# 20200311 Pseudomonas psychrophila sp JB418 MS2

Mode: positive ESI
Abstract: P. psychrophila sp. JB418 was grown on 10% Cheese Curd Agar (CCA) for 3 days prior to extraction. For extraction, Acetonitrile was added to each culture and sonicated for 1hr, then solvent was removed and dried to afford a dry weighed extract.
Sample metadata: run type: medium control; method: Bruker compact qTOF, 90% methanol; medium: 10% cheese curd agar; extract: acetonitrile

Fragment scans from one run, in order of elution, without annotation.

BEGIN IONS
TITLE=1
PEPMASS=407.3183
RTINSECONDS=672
405.2588 999
196.1129 771
178.0760 481
180.0760 477
197.1165 350
181.0905 327
165.0729 268
167.0887 229
405.3166 223
179.0894 214
166.0697 209
390.2369 164
194.0992 162
391.2167 142
END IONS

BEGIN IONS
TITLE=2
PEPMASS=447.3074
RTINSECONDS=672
169.0145 999
206.0061 762
402.1536 724
277.9319 687
279.7866 674
445.3326 662
166.1706 649
445.2935 637
287.0325 612
182.8895 599
260.0549 599
330.1551 599
239.8290 587
241.1642 575
END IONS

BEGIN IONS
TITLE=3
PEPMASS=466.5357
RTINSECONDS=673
466.5373 999
172.1140 76
216.0367 59
265.0330 51
205.0003 49
206.9968 48
172.0112 47
187.7928 47
205.1773 45
303.9541 45
406.8601 45
201.0524 43
367.2798 43
290.1760 42
END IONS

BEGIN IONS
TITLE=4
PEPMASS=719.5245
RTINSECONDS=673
719.5272 999
577.5283 89
184.0806 71
577.5753 66
427.2369 65
153.1326 62
578.5351 55
167.0426 51
529.3530 50
321.9227 49
438.1895 49
179.0369 47
522.1832 47
717.1672 47
END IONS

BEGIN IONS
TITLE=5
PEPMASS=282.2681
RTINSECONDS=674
240.2692 999
241.2684 206
159.9881 175
202.8692 165
166.1343 163
147.1149 154
198.0198 148
187.0031 140
149.1349 134
155.9781 134
164.1546 134
184.9887 123
192.8832 121
192.8654 119
END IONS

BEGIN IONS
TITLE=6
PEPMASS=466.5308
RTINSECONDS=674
466.5335 999
214.2549 91
464.3002 60
219.0307 57
375.8736 53
148.0191 47
185.9927 45
306.2700 44
173.9993 43
252.0850 43
205.0055 43
243.1507 43
168.9035 42
152.9830 41
END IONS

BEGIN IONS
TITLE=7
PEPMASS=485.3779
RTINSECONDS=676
485.3788 999
228.2391 134
483.2615 99
184.0298 75
304.8977 68
151.1173 65
389.9635 65
233.1935 64
192.0000 61
269.0572 61
215.0684 60
167.0318 58
239.0697 54
374.2276 54
END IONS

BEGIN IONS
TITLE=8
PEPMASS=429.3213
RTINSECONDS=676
429.3178 999
311.2986 192
315.1246 61
427.3414 35
427.2349 30
157.0120 24
189.0134 22
241.0162 22
176.0323 21
317.3038 20
364.2101 20
311.3604 19
301.1300 19
292.8107 18
END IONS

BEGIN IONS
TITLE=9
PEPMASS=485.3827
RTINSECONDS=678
485.3817 999
228.2312 113
189.0359 65
483.2687 62
483.3430 62
173.0207 59
187.1868 58
233.1755 58
320.2695 58
277.2736 56
232.9934 52
268.9840 52
418.7832 51
481.3881 50
END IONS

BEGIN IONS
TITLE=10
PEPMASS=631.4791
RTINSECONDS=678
631.4794 999
334.2349 91
451.5303 88
157.1273 73
410.0214 70
336.2424 69
628.4012 68
249.1154 60
493.3570 58
144.9429 57
184.0809 57
598.3947 57
154.9674 56
287.1189 56
END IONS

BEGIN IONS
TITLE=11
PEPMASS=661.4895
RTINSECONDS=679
661.4927 999
184.0733 547
155.9935 129
184.1022 128
375.2521 102
419.0721 86
643.6946 84
342.7870 82
153.9783 81
346.8481 79
375.1240 76
453.2422 76
465.1357 71
564.2064 71
END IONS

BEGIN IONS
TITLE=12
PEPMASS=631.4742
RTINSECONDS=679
631.4712 999
320.2536 58
146.0154 54
415.3008 54
336.2353 52
319.2533 51
283.0263 51
154.0809 45
253.1414 45
318.2517 45
343.1404 45
159.0330 44
173.1206 44
236.9989 43
END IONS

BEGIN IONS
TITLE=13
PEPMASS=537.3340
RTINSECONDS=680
537.3379 999
256.2652 295
311.2974 237
283.2696 88
408.7867 81
172.8625 67
282.2744 67
284.2926 61
173.8648 52
363.7830 52
318.7918 46
440.8222 36
336.7961 34
426.7837 33
END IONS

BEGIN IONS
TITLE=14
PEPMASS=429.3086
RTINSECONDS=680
311.2944 999
427.3376 288
315.1206 216
189.0159 193
312.3070 192
427.2991 150
185.0066 126
162.9897 112
184.0724 108
201.9457 108
378.2110 94
224.0558 93
199.8744 84
219.2082 84
END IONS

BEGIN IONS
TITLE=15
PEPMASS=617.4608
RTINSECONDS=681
617.4534 999
320.2482 143
318.2550 82
318.2357 77
436.4324 62
197.0015 60
602.5096 60
321.9468 59
446.7858 58
315.1287 57
465.1969 57
303.9383 55
187.0933 53
449.3437 53
END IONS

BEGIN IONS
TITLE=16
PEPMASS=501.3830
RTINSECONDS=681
172.1149 999
499.4183 740
341.2017 513
499.3661 487
187.0224 396
295.0345 396
256.8836 370
188.0337 357
258.0108 357
346.8812 357
175.0315 337
310.1612 331
196.9765 324
446.7604 324
END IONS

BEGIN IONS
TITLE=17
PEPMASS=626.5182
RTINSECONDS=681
223.0575 999
355.0583 957
225.0503 849
624.3353 801
266.9951 610
356.0887 580
269.2466 574
281.0509 544
512.2743 455
160.9906 449
318.1498 413
149.0460 407
283.2666 407
334.2513 365
END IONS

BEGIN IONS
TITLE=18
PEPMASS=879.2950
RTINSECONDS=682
471.1053 999
473.1037 552
472.1052 223
172.1165 183
474.1103 102
475.0958 65
286.0341 44
END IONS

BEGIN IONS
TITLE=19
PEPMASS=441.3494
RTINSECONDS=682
441.3542 999
439.2330 77
243.0724 69
247.0848 67
352.2038 62
168.9861 60
156.9780 59
193.0130 58
402.2242 55
439.2799 53
371.2633 52
355.1752 49
249.0740 48
209.0052 46
END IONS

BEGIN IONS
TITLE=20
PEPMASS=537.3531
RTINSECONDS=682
256.2655 999
311.2915 582
284.2912 573
381.8004 339
172.8611 305
283.2611 270
408.7872 266
282.2791 224
208.8851 203
312.2943 203
363.8042 183
257.2677 177
318.7957 172
190.8696 170
END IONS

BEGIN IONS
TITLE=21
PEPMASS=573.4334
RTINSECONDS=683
573.4330 999
502.4542 123
503.4482 83
501.4569 82
233.1844 79
571.3930 76
192.0457 63
438.1115 61
503.5251 56
374.8056 55
192.8577 53
392.6726 53
503.5777 53
260.9977 52
END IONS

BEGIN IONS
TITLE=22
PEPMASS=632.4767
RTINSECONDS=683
145.0932 999
480.1560 869
395.1064 739
298.2976 724
334.2090 724
184.0736 710
258.9760 710
265.1343 710
282.2679 710
318.2470 710
489.1648 710
314.0638 695
220.0805 681
336.2610 666
END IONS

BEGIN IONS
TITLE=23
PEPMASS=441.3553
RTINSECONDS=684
441.3516 999
202.0372 72
211.0262 47
253.8622 28
331.1051 27
282.8030 25
315.0674 25
151.0528 25
268.0574 25
149.0179 24
241.0985 24
171.0085 23
253.1630 23
204.0945 22
END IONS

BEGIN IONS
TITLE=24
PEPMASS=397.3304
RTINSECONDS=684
397.3296 999
229.0654 138
171.0204 115
160.0296 109
203.0251 107
145.0190 105
285.0084 105
395.1781 105
163.0087 103
295.1435 99
262.2495 97
169.0266 95
201.0177 95
204.0380 89
END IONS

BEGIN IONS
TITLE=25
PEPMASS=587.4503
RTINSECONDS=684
587.4438 999
290.1706 51
318.2328 48
585.3587 47
384.0912 46
241.0721 42
450.4253 40
290.2080 39
188.0518 37
148.0802 37
280.1459 37
247.1992 36
411.1277 36
157.0254 35
END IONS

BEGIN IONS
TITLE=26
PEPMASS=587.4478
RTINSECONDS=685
587.4448 999
329.2903 50
466.1111 42
173.0875 39
181.0151 38
297.2721 35
349.8804 35
313.2243 34
293.1458 33
318.2474 33
353.0585 33
328.0447 32
362.9161 32
194.1457 30
END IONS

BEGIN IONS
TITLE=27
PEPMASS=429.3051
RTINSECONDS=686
311.2964 999
189.0143 273
315.1178 234
185.1119 146
301.1429 130
310.2747 129
155.0349 125
181.0094 125
427.2332 125
323.1286 124
223.0749 117
154.9971 115
395.3430 115
427.2815 112
END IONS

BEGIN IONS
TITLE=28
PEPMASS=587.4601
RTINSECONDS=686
382.0061 999
466.1231 905
563.4297 881
410.2432 834
281.2856 787
585.3854 693
523.2537 681
186.0315 670
202.0374 670
307.1810 658
514.5574 635
155.1479 623
175.1501 623
206.0954 623
END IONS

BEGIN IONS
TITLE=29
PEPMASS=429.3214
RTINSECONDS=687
429.3183 999
311.2918 142
427.2990 42
427.3416 39
301.1397 38
315.1107 33
184.0753 26
158.0208 26
309.2849 26
256.2879 26
167.1031 24
189.0356 23
194.9906 22
312.3021 22
END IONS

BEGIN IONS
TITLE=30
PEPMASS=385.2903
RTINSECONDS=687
385.2897 999
201.9425 104
324.3332 100
203.0329 94
155.9987 81
187.0007 57
191.0427 52
383.3306 52
188.0276 50
170.0050 49
170.1160 48
236.0570 42
246.0882 42
157.0216 42
END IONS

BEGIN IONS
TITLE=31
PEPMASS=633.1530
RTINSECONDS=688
631.4771 999
633.1551 670
631.5197 555
225.0387 196
356.0928 193
301.0591 183
287.0176 163
630.1233 153
156.0061 146
239.0950 146
548.4854 146
627.3622 143
282.1284 141
373.0469 141
END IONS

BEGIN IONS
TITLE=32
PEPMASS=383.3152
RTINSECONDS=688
172.1138 999
383.3140 821
197.0272 755
189.0037 699
145.9570 644
214.1013 644
153.0276 633
155.0146 611
174.1250 588
174.9842 566
175.0501 566
187.0576 566
361.1805 566
213.0419 544
END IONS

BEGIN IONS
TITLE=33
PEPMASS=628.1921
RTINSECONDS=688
225.0419 999
355.0793 719
625.3847 599
223.0662 577
266.9960 487
248.9887 458
626.4077 455
626.4406 414
299.0638 353
281.0494 305
359.0276 305
356.0692 302
207.0322 229
285.0175 219
END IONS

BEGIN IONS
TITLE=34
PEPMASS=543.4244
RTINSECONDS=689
543.4206 999
256.2593 175
541.5483 94
293.1404 74
375.2996 69
257.2672 67
229.0102 61
265.2443 61
191.9640 57
158.9963 52
173.0030 48
285.2975 47
313.3403 46
209.0892 45
END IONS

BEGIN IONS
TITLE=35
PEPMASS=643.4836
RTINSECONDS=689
284.2679 999
640.4102 950
573.3679 642
233.1823 629
215.0230 617
168.0125 604
191.9707 604
217.9451 604
271.9312 604
446.7210 604
641.6420 604
467.3039 592
256.8329 580
283.2653 580
END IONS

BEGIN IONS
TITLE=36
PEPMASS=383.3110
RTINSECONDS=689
245.1297 999
324.3961 963
381.2523 963
180.0041 928
283.2932 874
324.3341 839
186.0469 803
226.1232 785
322.2399 785
263.0363 767
199.0073 749
229.1768 714
145.0210 696
185.0046 696
END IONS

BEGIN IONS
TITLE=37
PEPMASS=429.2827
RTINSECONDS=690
311.2946 999
312.2949 309
427.3344 267
167.1064 259
185.1268 230
315.1245 217
189.0154 188
169.0175 186
157.0228 178
161.0167 178
301.1454 171
200.0328 166
153.0938 162
215.9571 153
END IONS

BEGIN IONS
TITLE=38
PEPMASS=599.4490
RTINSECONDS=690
599.4443 999
597.4474 61
597.4995 39
597.3647 28
161.0890 25
157.9821 24
296.1584 24
327.2046 24
289.8593 24
368.2279 24
513.4379 23
196.9406 22
241.1454 22
296.0992 22
END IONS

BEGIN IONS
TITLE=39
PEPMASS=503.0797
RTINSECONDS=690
172.1154 999
501.3749 870
501.4270 220
501.4658 123
191.9873 74
318.2504 66
163.9618 65
387.9007 65
313.0063 63
171.0083 60
226.2736 60
340.7617 59
348.1463 59
163.1619 55
END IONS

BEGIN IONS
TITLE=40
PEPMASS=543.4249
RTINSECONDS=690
543.4220 999
541.5583 130
256.2628 76
155.0897 54
318.2499 54
402.2283 50
540.8510 49
311.2931 49
174.9989 45
302.3203 42
257.2647 41
301.1545 38
258.0541 38
483.3231 37
END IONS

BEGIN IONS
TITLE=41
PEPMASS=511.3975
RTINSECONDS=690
511.3971 999
256.2615 209
283.2624 73
311.2918 62
228.2314 61
509.3814 52
172.1384 44
257.2656 42
509.3053 32
263.9685 31
381.8433 27
406.8019 25
214.0442 25
396.2667 24
END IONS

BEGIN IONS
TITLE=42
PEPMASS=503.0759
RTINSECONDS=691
172.1150 999
501.3734 608
173.1217 89
149.1348 66
316.2222 60
174.1225 55
194.1319 53
230.0707 51
337.2390 45
295.0533 43
158.0907 42
195.1236 42
341.8461 39
224.8504 38
END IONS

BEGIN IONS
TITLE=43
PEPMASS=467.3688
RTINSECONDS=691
467.3730 999
172.1173 114
185.9175 20
391.2885 20
247.2665 19
205.0093 18
198.2215 16
175.9373 16
173.1121 15
465.3403 14
282.0510 14
431.6943 14
218.9474 14
251.0942 14
END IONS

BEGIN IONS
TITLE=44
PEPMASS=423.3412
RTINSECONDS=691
423.3410 999
177.0287 85
198.9989 78
421.2516 78
281.1356 77
181.0511 73
200.0558 72
184.0315 70
282.9593 69
183.0460 67
202.0421 66
213.0469 66
281.2915 66
180.0287 63
END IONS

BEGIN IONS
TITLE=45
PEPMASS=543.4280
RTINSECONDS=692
543.4257 999
541.5283 79
311.2891 70
257.2665 69
256.2616 67
312.3012 66
172.1115 52
315.1747 50
207.9671 42
236.0690 41
165.0221 39
523.0187 38
259.0633 35
283.2663 35
END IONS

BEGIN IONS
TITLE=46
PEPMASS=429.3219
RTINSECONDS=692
429.3159 999
311.2943 105
315.1169 71
187.0284 39
427.3509 39
312.3227 29
427.2352 28
355.2618 24
185.1174 22
203.1277 21
217.0497 20
333.8138 19
167.1080 17
244.0863 17
END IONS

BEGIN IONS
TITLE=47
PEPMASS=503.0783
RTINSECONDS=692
172.1143 999
501.3741 549
223.0452 78
285.2408 65
172.1546 54
245.1731 54
222.1282 52
243.1622 49
403.2794 49
149.0230 47
170.9701 46
309.0909 46
184.8862 43
402.8883 43
END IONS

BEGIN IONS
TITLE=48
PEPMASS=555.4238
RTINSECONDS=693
555.4191 999
552.6320 73
479.2037 38
553.3098 36
199.0910 33
303.9291 33
273.1628 33
311.3067 31
167.0399 30
553.3421 30
553.7053 29
445.1204 27
190.0071 26
295.1674 26
END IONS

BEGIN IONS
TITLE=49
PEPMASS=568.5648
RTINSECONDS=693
284.2956 999
568.5613 884
311.2974 674
283.2666 288
285.3047 259
312.3063 255
311.3346 121
471.9796 99
199.0961 88
291.2279 80
339.3297 80
337.0939 73
490.3161 71
256.2527 70
END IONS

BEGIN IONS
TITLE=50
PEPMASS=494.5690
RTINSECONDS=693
494.5730 999
181.1325 58
353.8056 58
270.3160 53
195.9249 51
228.0564 48
242.1264 46
208.8831 44
298.3374 42
166.9929 41
186.9812 40
201.8623 40
171.1361 40
184.9903 40
END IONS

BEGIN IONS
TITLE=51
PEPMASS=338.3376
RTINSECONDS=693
256.2647 999
190.0086 113
158.1456 103
179.9984 97
295.3253 97
259.1193 94
150.9478 92
280.2623 90
220.8827 88
167.9910 86
281.1326 86
311.1605 86
282.2780 84
154.9574 82
END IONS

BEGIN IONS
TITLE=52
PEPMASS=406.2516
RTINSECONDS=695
406.2557 999
196.1160 242
180.0826 147
179.0841 102
167.0838 90
181.0854 86
178.0854 64
235.8710 52
156.9657 49
195.0963 49
181.0323 43
153.0710 40
150.0876 36
214.1699 36
END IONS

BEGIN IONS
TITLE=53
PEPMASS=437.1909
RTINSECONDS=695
437.1907 999
303.1254 131
327.7918 131
279.1058 121
240.2679 119
435.2649 119
233.0427 116
243.2871 116
160.1116 104
172.9852 104
421.3200 104
229.0759 99
357.1396 97
240.1873 95
END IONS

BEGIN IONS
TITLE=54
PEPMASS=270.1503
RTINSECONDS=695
228.2328 999
237.0233 798
148.9738 762
162.9927 690
178.0115 647
268.2673 589
172.9881 568
170.9744 554
219.0177 525
159.9861 503
177.0143 496
156.1406 474
174.0014 474
148.9986 467
END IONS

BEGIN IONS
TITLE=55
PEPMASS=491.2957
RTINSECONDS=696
423.3134 999
424.3237 551
491.2998 509
489.3346 497
210.1133 484
408.8048 424
321.1509 363
352.3090 339
422.2746 327
489.4044 309
335.2133 297
247.0523 291
248.0468 279
229.2135 272
END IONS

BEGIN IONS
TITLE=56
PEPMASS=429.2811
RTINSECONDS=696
427.2476 999
427.3238 271
301.1401 268
311.2890 236
315.1265 214
427.3625 214
209.0857 183
189.0126 170
383.3169 137
316.1265 131
216.0136 124
191.0235 122
317.0989 111
175.0064 110
END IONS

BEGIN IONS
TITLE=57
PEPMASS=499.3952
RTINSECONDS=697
499.3947 999
497.4076 51
425.2460 45
226.0530 40
172.1222 37
196.0267 37
211.1103 36
209.9815 36
173.1212 33
202.1656 33
240.0817 32
177.0059 32
439.3085 32
377.4192 31
END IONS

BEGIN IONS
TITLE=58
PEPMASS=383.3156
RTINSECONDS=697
189.9942 999
233.0125 904
174.1346 716
259.1358 688
190.9934 648
207.0707 635
203.1811 607
172.0137 594
235.0714 594
185.0048 554
198.0538 540
238.1087 513
309.2516 513
167.0410 500
END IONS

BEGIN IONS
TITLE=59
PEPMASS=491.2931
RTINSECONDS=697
423.3098 999
210.1109 815
223.1683 655
489.4196 576
489.3372 551
449.3980 448
200.0981 408
461.2612 384
182.0711 360
234.1964 360
327.2172 360
332.2130 344
403.7084 344
331.1369 328
END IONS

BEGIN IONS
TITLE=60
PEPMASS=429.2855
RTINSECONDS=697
427.2416 999
301.1402 490
311.2954 379
427.3217 304
315.1247 244
145.0859 195
313.2766 189
185.1158 149
309.2868 142
237.0234 141
189.0223 138
384.3188 129
239.2443 119
383.3185 112
END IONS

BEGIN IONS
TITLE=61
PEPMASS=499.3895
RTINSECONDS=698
499.3953 999
425.2327 72
189.0308 51
224.1214 41
497.3603 41
191.9738 40
200.9952 37
144.9740 37
202.2328 34
204.0079 34
223.0210 34
228.2546 34
347.2033 34
219.1119 32
END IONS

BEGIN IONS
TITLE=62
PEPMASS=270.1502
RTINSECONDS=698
228.2358 999
189.0013 865
187.0069 761
229.2339 400
184.9837 377
204.0160 357
163.9768 346
177.0215 338
251.0380 338
237.0205 334
205.0216 330
190.9998 315
172.9883 300
186.0160 296
END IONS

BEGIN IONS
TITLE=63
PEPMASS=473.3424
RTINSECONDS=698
473.3459 999
172.1156 865
173.1262 61
174.1175 45
471.4030 34
471.1046 34
471.3550 34
288.0362 29
145.0839 27
END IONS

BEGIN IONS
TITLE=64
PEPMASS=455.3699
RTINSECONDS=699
455.3713 999
453.3522 80
296.1838 65
320.2495 65
323.2216 62
201.2135 54
301.1369 53
183.1754 52
329.1723 49
255.1741 48
277.0488 48
214.0889 47
291.8148 47
331.1758 47
END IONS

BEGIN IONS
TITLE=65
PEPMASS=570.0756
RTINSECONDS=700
172.1148 999
568.5738 645
284.2920 509
311.2915 411
547.0472 403
234.0354 289
312.3277 285
471.9703 263
531.0321 259
529.0367 255
283.2683 245
473.9657 241
561.0640 209
173.1182 200
END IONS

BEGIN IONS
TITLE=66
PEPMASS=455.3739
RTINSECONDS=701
455.3722 999
224.8931 68
213.0792 64
200.2000 63
184.0766 60
287.0934 59
158.0231 54
175.0034 54
253.1995 54
285.0549 54
153.0901 50
199.0402 50
166.9938 49
265.2551 49
END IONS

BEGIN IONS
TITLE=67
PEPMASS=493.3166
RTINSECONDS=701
493.3121 999
155.0966 28
172.8536 24
162.8935 23
367.8389 22
235.0478 22
246.8016 22
269.2278 21
193.0172 20
150.9789 20
329.2456 20
491.3808 20
336.8001 19
316.8014 19
END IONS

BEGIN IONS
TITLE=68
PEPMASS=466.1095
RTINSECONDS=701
172.1165 999
205.0052 877
466.1062 685
219.0235 580
263.0329 444
215.0046 437
229.0456 374
247.0456 374
212.9926 339
148.9698 328
220.0543 283
464.3026 259
248.0823 255
341.1955 251
END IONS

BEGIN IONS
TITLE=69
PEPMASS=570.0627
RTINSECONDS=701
172.1133 999
311.2890 565
471.9638 476
549.0606 455
531.0308 381
473.9642 373
529.0441 359
284.2911 303
547.0480 276
312.3199 228
548.0368 212
285.3033 206
550.0413 192
283.2634 182
END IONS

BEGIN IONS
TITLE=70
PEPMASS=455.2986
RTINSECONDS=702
145.0844 999
453.3043 918
189.0045 669
453.1762 547
237.0236 482
336.1803 421
149.1289 411
371.1295 360
413.2080 340
327.2063 335
339.2786 335
148.9916 325
409.3187 304
174.9678 294
END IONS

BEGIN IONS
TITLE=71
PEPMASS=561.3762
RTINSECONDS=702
319.2241 999
473.3265 522
445.2888 363
445.3184 331
473.3590 326
243.1650 323
474.3381 240
489.2731 210
320.2288 161
330.8448 156
282.2838 151
451.3541 145
319.2733 143
177.1727 140
END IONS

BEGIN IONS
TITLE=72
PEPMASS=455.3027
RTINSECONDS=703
265.2518 999
381.1144 628
219.0150 572
339.9845 540
247.1770 531
354.1928 507
336.2410 500
236.1113 483
188.9948 475
249.1507 467
318.2348 467
453.3446 459
383.1388 427
160.9620 419
END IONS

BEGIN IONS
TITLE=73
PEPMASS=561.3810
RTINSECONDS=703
473.3149 999
474.3360 929
559.3988 877
184.1713 634
291.1991 634
295.1114 617
211.9453 573
319.2311 564
417.2603 564
247.0524 451
559.5200 443
259.2068 434
233.0057 417
212.2021 399
END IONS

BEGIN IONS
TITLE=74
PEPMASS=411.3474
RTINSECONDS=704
411.3459 999
155.9916 232
173.0273 208
167.1555 194
218.1782 194
396.4449 194
149.0308 191
184.8919 184
181.0055 177
195.0681 170
259.0385 170
392.3320 166
301.0602 149
171.0373 146
END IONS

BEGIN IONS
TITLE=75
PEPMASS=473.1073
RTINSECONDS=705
172.1156 999
173.1169 126
471.1011 68
174.1130 61
471.3617 41
471.1318 37
END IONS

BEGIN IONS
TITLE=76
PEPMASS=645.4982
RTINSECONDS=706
377.1880 999
643.5636 999
172.1350 910
643.5004 910
162.9954 820
167.0081 805
506.3886 805
468.1439 760
216.9236 731
424.2858 731
228.0302 715
447.2842 715
380.2546 701
447.2584 671
END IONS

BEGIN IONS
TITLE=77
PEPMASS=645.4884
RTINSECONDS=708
645.4888 999
643.4956 145
642.4116 92
642.9324 73
643.4443 58
172.1401 42
429.2599 40
177.1236 40
184.0771 37
184.8914 35
211.0101 34
643.5772 34
151.9936 34
223.0233 32
END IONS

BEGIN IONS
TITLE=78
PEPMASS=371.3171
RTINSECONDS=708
324.3350 999
369.4266 467
283.2578 163
325.3283 163
213.1185 141
369.2937 140
158.1014 123
184.1124 106
341.2138 86
188.9986 84
336.1888 84
162.9944 81
233.0641 76
354.3186 76
END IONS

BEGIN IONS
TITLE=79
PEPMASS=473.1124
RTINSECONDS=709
172.1152 999
173.1202 141
471.1061 65
471.3596 56
174.1087 49
286.0352 30
END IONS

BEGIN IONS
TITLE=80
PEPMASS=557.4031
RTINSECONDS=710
557.3975 999
555.4199 597
555.3295 100
286.8202 91
554.8766 83
226.0563 78
375.2705 75
153.9792 74
398.8538 73
215.9334 68
437.2832 62
200.1014 61
293.9855 60
241.9903 59
END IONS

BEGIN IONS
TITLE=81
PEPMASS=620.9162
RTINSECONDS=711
620.9080 999
619.4126 656
177.1095 274
158.9622 232
283.2704 207
164.9567 196
277.2132 196
168.0381 176
266.1384 165
287.1551 152
338.3355 147
253.1411 142
257.1146 142
305.1724 142
END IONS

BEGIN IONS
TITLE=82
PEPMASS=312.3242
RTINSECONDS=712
312.3230 999
161.1015 265
161.1345 126
270.2752 103
147.0050 75
174.0080 74
145.1527 62
149.1474 62
293.2839 59
146.0773 57
234.9967 56
198.8706 54
293.2128 53
163.0328 52
END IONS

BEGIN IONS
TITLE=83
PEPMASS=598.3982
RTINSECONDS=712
598.4070 999
596.3751 222
595.3851 142
283.2545 121
256.9773 111
326.1033 104
490.2055 104
421.2268 102
439.2671 100
292.2331 97
380.1967 97
158.9549 93
427.2742 93
583.4588 91
END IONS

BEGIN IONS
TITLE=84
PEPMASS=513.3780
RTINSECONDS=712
513.3817 999
511.4010 646
256.2665 420
172.1147 240
283.2704 150
228.2504 119
511.3410 103
306.2674 82
427.8041 82
276.0389 81
221.1517 74
206.0556 71
257.2864 68
282.2769 68
END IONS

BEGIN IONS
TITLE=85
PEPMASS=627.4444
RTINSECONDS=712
625.3905 999
627.4532 741
332.2166 97
172.1169 59
173.0214 54
311.2911 54
334.2716 52
312.3405 49
207.0113 47
625.1127 47
206.1194 46
173.0632 44
625.6370 43
186.0824 41
END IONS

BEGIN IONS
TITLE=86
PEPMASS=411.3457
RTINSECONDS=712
411.3448 999
184.9958 129
151.0070 109
375.2217 101
214.0418 96
316.1510 89
209.0980 85
321.1103 85
278.1910 84
199.8663 82
218.0714 79
358.1975 77
186.9855 75
409.2036 75
END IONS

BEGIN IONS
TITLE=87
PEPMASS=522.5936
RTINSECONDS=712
522.5956 999
321.1842 21
463.3528 21
520.5833 20
199.0178 18
211.1093 18
175.9171 17
267.1596 17
338.2248 17
332.2486 16
147.0733 16
210.1060 16
201.0640 15
147.9190 14
END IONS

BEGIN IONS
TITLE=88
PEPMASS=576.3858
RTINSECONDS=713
576.3800 999
535.0262 123
559.3865 120
177.1150 104
166.0927 94
277.2183 93
534.0208 86
533.0344 85
551.0548 82
178.1136 62
178.1301 60
253.1438 57
256.2573 57
349.1817 55
END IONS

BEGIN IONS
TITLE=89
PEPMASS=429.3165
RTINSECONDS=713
429.3210 999
311.2926 139
427.3081 41
301.1444 30
312.2939 29
189.0119 28
158.9645 21
418.5097 19
181.9826 17
427.2364 17
149.0249 15
270.9677 14
212.0663 14
203.1305 14
END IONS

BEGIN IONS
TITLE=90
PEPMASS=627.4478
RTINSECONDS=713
625.3912 999
627.4449 537
215.0849 66
343.2360 64
322.0534 63
199.1049 61
555.4098 57
147.0275 53
289.8242 53
297.3147 53
346.0792 52
554.3640 52
381.8031 51
313.3260 49
END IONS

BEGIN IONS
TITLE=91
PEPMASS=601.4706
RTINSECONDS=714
601.4646 999
599.4562 285
598.9134 70
599.3851 58
172.1087 48
318.2312 42
306.2248 38
598.4532 37
336.2440 35
556.4726 35
188.1994 31
598.3844 31
165.9976 29
397.1551 29
END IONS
